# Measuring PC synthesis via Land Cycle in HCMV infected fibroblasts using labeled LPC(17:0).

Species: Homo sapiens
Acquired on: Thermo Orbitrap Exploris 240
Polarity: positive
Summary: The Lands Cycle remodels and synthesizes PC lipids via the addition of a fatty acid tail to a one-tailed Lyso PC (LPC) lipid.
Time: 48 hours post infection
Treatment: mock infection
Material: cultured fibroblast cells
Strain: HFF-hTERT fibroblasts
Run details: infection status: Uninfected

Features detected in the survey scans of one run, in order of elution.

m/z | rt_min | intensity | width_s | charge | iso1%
397.2923 | 5.52 | 2.4e5 | 7 | 1 | 24
476.4308 | 5.52 | 1.1e5 | 7 | 1 | 29
505.3897 | 5.52 | 6.5e4 | 5 | - | -
365.2833 | 5.52 | 6.4e4 | 6 | - | -
536.3710 | 5.52 | 6.3e4 | 6 | - | -
315.2317 | 5.52 | 5.5e4 | 5 | - | -
710.4961 | 5.54 | 1.7e5 | 10 | 1 | 57
715.5274 | 5.54 | 1.6e5 | 8 | 1 | 45
539.5508 | 5.54 | 8.5e4 | 25 | - | -
1002.6716 | 5.54 | 8.3e4 | 3 | 1 | 44
683.5014 | 5.54 | 6.9e4 | 7 | 1 | 27
405.3574 | 5.54 | 5.7e4 | 4 | - | -
374.3264 | 5.54 | 5.1e4 | 5 | - | -
363.2503 | 5.55 | 2.6e5 | 5 | 1 | 34
442.3891 | 5.55 | 1.8e5 | 5 | - | -
567.5820 | 5.55 | 1.4e5 | 6 | 1 | 47
427.3393 | 5.55 | 1.3e5 | 4 | 1 | 29
662.4998 | 5.55 | 9.5e4 | 10 | 1 | 37
902.6187 | 5.55 | 9.2e4 | 3 | 1 | 75
306.2766 | 5.57 | 5.7e5 | 8 | 1 | 18
402.3941 | 5.57 | 7.0e4 | 12 | - | -
706.5014 | 5.58 | 1.5e5 | 9 | - | -
431.1692 | 5.58 | 1.3e5 | 5 | - | -
400.3421 | 5.58 | 1.0e5 | 6 | - | -
641.4035 | 5.58 | 8.9e4 | 3 | - | -
311.1793 | 5.58 | 8.4e4 | 7 | - | -
499.1564 | 5.58 | 5.8e4 | 7 | - | -
355.2519 | 5.59 | 1.9e5 | 5 | - | -
295.1942 | 5.59 | 1.2e5 | 5 | - | -
213.1849 | 5.59 | 7.8e4 | 4 | - | -
551.4344 | 5.59 | 7.1e4 | 3 | - | -
733.5183 | 5.59 | 6.3e4 | 16 | - | -
430.2738 | 5.59 | 5.3e4 | 3 | - | -
210.1205 | 5.59 | 5.1e4 | 6 | - | -
343.3205 | 5.61 | 6.1e5 | 4 | 1 | 22
445.3491 | 5.61 | 1.2e5 | 4 | - | -
386.3436 | 5.61 | 1.2e5 | 5 | - | -
363.1817 | 5.61 | 9.3e4 | 7 | - | -
473.2828 | 5.61 | 8.4e4 | 5 | - | -
429.3189 | 5.61 | 8.2e4 | 5 | - | -
746.5946 | 5.61 | 7.6e4 | 3 | - | -
508.3760 | 5.61 | 7.4e4 | 13 | - | -
617.4127 | 5.61 | 7.2e4 | 4 | - | -
722.5512 | 5.61 | 7.1e4 | 3 | - | -
363.2869 | 5.61 | 5.9e4 | 6 | - | -
400.3783 | 5.61 | 5.3e4 | 14 | - | -
562.4098 | 5.61 | 5.0e4 | 9 | - | -
267.2682 | 5.62 | 6.4e5 | 5 | 1 | 19
401.3419 | 5.62 | 5.5e5 | 5 | - | -
385.3120 | 5.62 | 5.0e5 | 5 | 1 | 26
765.6008 | 5.62 | 4.8e5 | 3 | 1 | 38
486.4322 | 5.62 | 4.6e5 | 4 | 1 | 22
425.3045 | 5.62 | 4.6e5 | 4 | 1 | 29
460.4359 | 5.62 | 4.4e5 | 5 | 1 | 31
406.2974 | 5.62 | 4.3e5 | 5 | - | -
397.2714 | 5.62 | 4.3e5 | 5 | 1 | 29
450.3043 | 5.62 | 3.2e5 | 5 | 1 | 24
747.5904 | 5.62 | 2.6e5 | 4 | 1 | 73
825.7327 | 5.62 | 2.4e5 | 3 | - | -
446.3455 | 5.62 | 2.3e5 | 5 | 1 | 28
449.2848 | 5.62 | 2.0e5 | 5 | - | -
423.2677 | 5.62 | 2.0e5 | 5 | - | -
798.7164 | 5.62 | 1.7e5 | 4 | 1 | 38
741.6393 | 5.62 | 1.6e5 | 3 | - | -
384.3157 | 5.62 | 1.6e5 | 4 | - | -
769.5719 | 5.62 | 1.4e5 | 3 | 1 | 42
485.4359 | 5.62 | 1.4e5 | 5 | - | -
424.3075 | 5.62 | 1.4e5 | 3 | - | -
344.3157 | 5.62 | 1.4e5 | 4 | - | -
423.3079 | 5.62 | 1.3e5 | 6 | - | -
312.2896 | 5.62 | 1.3e5 | 4 | - | -
714.6226 | 5.62 | 1.2e5 | 3 | - | -
767.6346 | 5.62 | 1.1e5 | 5 | - | -
723.6099 | 5.62 | 1.1e5 | 3 | - | -
664.5843 | 5.62 | 1.0e5 | 6 | 1 | 45
772.5910 | 5.62 | 9.9e4 | 3 | - | -
494.3113 | 5.62 | 9.9e4 | 4 | - | -
502.4464 | 5.62 | 9.7e4 | 7 | - | -
812.7133 | 5.62 | 9.3e4 | 3 | - | -
299.2943 | 5.62 | 9.0e4 | 4 | - | -
528.4792 | 5.62 | 9.0e4 | 4 | - | -
809.6084 | 5.62 | 8.8e4 | 4 | - | -
439.2560 | 5.62 | 8.7e4 | 4 | - | -
495.3077 | 5.62 | 8.4e4 | 6 | - | -
443.3909 | 5.62 | 8.3e4 | 7 | - | -
718.5009 | 5.62 | 7.4e4 | 17 | - | -
552.4023 | 5.62 | 6.6e4 | 6 | - | -
360.3472 | 5.62 | 6.5e4 | 4 | - | -
465.3162 | 5.62 | 6.1e4 | 3 | - | -
906.2576 | 5.62 | 5.4e4 | 6 | - | -
445.2497 | 5.62 | 5.1e4 | 5 | - | -
771.5734 | 5.63 | 5.1e5 | 5 | 1 | 44
443.2678 | 5.63 | 2.9e5 | 5 | 1 | 21
416.3540 | 5.63 | 2.6e5 | 6 | 1 | 28
444.3854 | 5.63 | 2.6e5 | 5 | 1 | 29
449.3407 | 5.63 | 2.5e5 | 4 | 1 | 34
469.3113 | 5.63 | 2.4e5 | 4 | - | -
421.3095 | 5.63 | 2.1e5 | 5 | - | -
428.2793 | 5.63 | 1.8e5 | 6 | - | -
249.2576 | 5.63 | 1.6e5 | 5 | - | -
